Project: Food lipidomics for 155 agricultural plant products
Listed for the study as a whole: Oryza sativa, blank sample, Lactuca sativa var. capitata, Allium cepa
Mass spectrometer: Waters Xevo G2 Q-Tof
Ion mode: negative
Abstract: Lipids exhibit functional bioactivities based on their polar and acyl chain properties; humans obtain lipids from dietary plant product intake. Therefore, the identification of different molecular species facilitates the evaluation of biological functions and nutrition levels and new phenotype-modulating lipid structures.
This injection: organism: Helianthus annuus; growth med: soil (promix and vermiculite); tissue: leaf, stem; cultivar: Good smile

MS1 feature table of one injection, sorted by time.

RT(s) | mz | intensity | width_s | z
661 | 673.466 | 3.3e2 | 2 | -
661 | 231.939 | 2.0e2 | 2 | -
661 | 123.057 | 1.8e2 | 2 | -
661 | 127.049 | 2.5e2 | 1 | -
662 | 696.469 | 7.0e2 | 4 | -
662 | 758.473 | 1.9e2 | 2 | -
662 | 778.440 | 1.7e2 | 1 | -
662 | 195.809 | 5.1e2 | 2 | -
662 | 669.455 | 4.6e2 | 3 | -
662 | 739.468 | 1.5e2 | 2 | -
662 | 201.947 | 3.2e2 | 1 | -
662 | 753.419 | 2.0e2 | 2 | -
662 | 112.998 | 2.5e2 | 2 | -
663 | 672.480 | 6.4e2 | 2 | 1
663 | 322.721 | 3.4e2 | 1 | -
663 | 148.055 | 1.6e2 | 2 | -
663 | 937.531 | 2.8e2 | 4 | -
663 | 951.527 | 2.0e2 | 2 | -
663 | 144.883 | 1.8e2 | 1 | -
663 | 187.940 | 2.0e2 | 2 | -
664 | 124.051 | 1.5e2 | 4 | -
664 | 106.044 | 3.3e2 | 2 | -
664 | 756.448 | 3.1e2 | 1 | -
664 | 148.050 | 2.7e2 | 2 | -
665 | 694.458 | 5.6e2 | 6 | -
665 | 146.967 | 1.8e2 | 5 | -
665 | 322.722 | 2.0e2 | 2 | -
665 | 195.814 | 1.7e2 | 3 | -
665 | 769.435 | 2.5e2 | 3 | -
665 | 148.055 | 1.8e2 | 2 | -
665 | 698.495 | 1.6e2 | 1 | -
665 | 672.472 | 6.4e2 | 3 | -
665 | 673.491 | 2.1e2 | 2 | -
666 | 791.424 | 2.1e2 | 3 | -
666 | 320.717 | 2.7e2 | 2 | -
667 | 697.479 | 4.7e2 | 7 | -
667 | 142.883 | 3.4e2 | 1 | -
667 | 951.526 | 1.8e2 | 1 | -
667 | 669.449 | 6.6e2 | 2 | -
667 | 756.437 | 4.0e2 | 2 | 1
